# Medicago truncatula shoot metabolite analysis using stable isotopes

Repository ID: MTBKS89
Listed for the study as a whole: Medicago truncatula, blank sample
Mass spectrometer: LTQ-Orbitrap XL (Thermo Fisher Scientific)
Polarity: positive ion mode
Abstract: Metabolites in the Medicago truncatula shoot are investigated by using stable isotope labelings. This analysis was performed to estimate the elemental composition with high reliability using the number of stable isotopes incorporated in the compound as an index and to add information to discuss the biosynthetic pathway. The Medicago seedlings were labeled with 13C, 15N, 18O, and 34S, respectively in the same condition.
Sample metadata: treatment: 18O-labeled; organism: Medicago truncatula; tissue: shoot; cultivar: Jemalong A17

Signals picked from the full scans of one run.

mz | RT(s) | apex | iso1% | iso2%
1057.337 | 380 | 4.8e5 | 29 | -
354.114 | 380 | 3.9e5 | - | -
1079.319 | 380 | 2.2e5 | 29 | 10
969.309 | 380 | 1.9e5 | - | -
947.309 | 380 | 1.8e5 | 23 | -
1095.293 | 380 | 1.6e5 | 29 | -
378.137 | 380 | 1.5e5 | - | -
143.082 | 380 | 1.4e5 | - | -
1233.391 | 380 | 1.3e5 | - | -
1035.336 | 380 | 1.1e5 | 85 | -
177.065 | 382 | 3.3e5 | - | -
567.119 | 382 | 2.9e5 | 13 | -
391.073 | 382 | 2.6e5 | 13 | -
743.173 | 382 | 2.1e5 | - | -
353.123 | 382 | 1.9e5 | - | -
177.051 | 382 | 1.7e5 | - | -
177.073 | 382 | 1.5e5 | - | -
177.074 | 382 | 1.5e5 | - | -
177.077 | 382 | 1.4e5 | - | -
177.046 | 382 | 1.4e5 | - | -
485.171 | 382 | 1.1e5 | - | -
429.100 | 382 | 1.1e5 | - | -
191.103 | 383 | 6.6e5 | 7 | -
195.088 | 383 | 3.4e5 | - | -
391.064 | 383 | 1.1e5 | - | -
491.184 | 385 | 1.6e5 | - | -
252.974 | 385 | 1.2e5 | - | -
129.066 | 387 | 1.6e5 | - | -
116.034 | 387 | 1.4e5 | - | -
120.077 | 387 | 1.1e5 | - | -
237.000 | 387 | 1.1e5 | - | -
218.114 | 388 | 2.9e5 | - | -
695.233 | 388 | 2.9e5 | - | -
240.090 | 388 | 2.8e5 | - | -
541.161 | 388 | 2.3e5 | - | -
557.133 | 388 | 1.6e5 | - | -
167.092 | 388 | 1.5e5 | - | -
387.161 | 388 | 1.2e5 | - | -
476.198 | 390 | 1.6e5 | - | -
255.108 | 390 | 1.2e5 | - | -
127.050 | 390 | 1.2e5 | - | -
163.060 | 392 | 5.1e5 | 7 | -
145.050 | 392 | 4.6e5 | 5 | -
544.199 | 392 | 3.2e5 | 21 | 14
241.103 | 392 | 3.1e5 | - | -
783.218 | 392 | 2.9e5 | 33 | 31
1065.314 | 392 | 2.6e5 | 42 | 35
361.135 | 392 | 2.5e5 | - | -
490.177 | 392 | 2.4e5 | - | -
1159.411 | 392 | 2.3e5 | 47 | 41
279.048 | 392 | 2.0e5 | - | -
166.053 | 392 | 1.6e5 | - | -
403.156 | 392 | 1.4e5 | - | -
533.156 | 392 | 1.4e5 | - | -
1203.411 | 392 | 1.4e5 | - | -
508.170 | 392 | 1.3e5 | - | -
523.188 | 394 | 5.6e5 | 17 | 14
289.092 | 394 | 4.1e5 | 12 | -
251.076 | 394 | 4.0e5 | 12 | 16
206.085 | 394 | 3.7e5 | - | -
501.168 | 394 | 3.6e5 | - | -
144.066 | 394 | 3.5e5 | - | -
505.177 | 394 | 3.4e5 | - | -
1185.402 | 394 | 3.3e5 | - | -
1049.340 | 394 | 3.1e5 | 42 | 34
127.039 | 394 | 2.8e5 | - | -
388.182 | 394 | 2.7e5 | 15 | -
362.097 | 394 | 2.5e5 | - | -
517.177 | 394 | 2.4e5 | - | -
175.060 | 394 | 2.2e5 | - | -
286.114 | 394 | 2.1e5 | - | -
441.101 | 394 | 2.0e5 | 13 | -
843.285 | 394 | 1.8e5 | - | -
859.294 | 394 | 1.4e5 | - | -
259.081 | 394 | 1.4e5 | - | -
492.182 | 394 | 1.4e5 | 23 | -
355.124 | 394 | 1.3e5 | - | -
418.156 | 394 | 1.3e5 | - | -
150.065 | 394 | 1.3e5 | - | -
198.097 | 394 | 1.2e5 | - | -
195.088 | 395 | 5.2e5 | - | -
317.096 | 395 | 3.2e5 | - | -
504.193 | 395 | 2.6e5 | - | -
280.085 | 395 | 1.9e5 | - | -
576.226 | 395 | 1.6e5 | 25 | -
231.134 | 395 | 1.5e5 | - | -
361.148 | 395 | 1.5e5 | - | -
270.061 | 395 | 1.3e5 | - | -
292.126 | 395 | 1.0e5 | - | -
202.082 | 397 | 4.3e5 | - | -
162.076 | 397 | 3.5e5 | - | -
503.209 | 397 | 2.8e5 | - | -
238.092 | 397 | 2.3e5 | - | -
443.163 | 397 | 1.8e5 | - | -
170.056 | 397 | 1.8e5 | - | -
400.182 | 397 | 1.6e5 | - | -
382.146 | 397 | 1.2e5 | - | -
649.217 | 398 | 3.6e5 | 28 | -
461.173 | 398 | 3.3e5 | 13 | -
644.262 | 398 | 3.0e5 | 23 | -
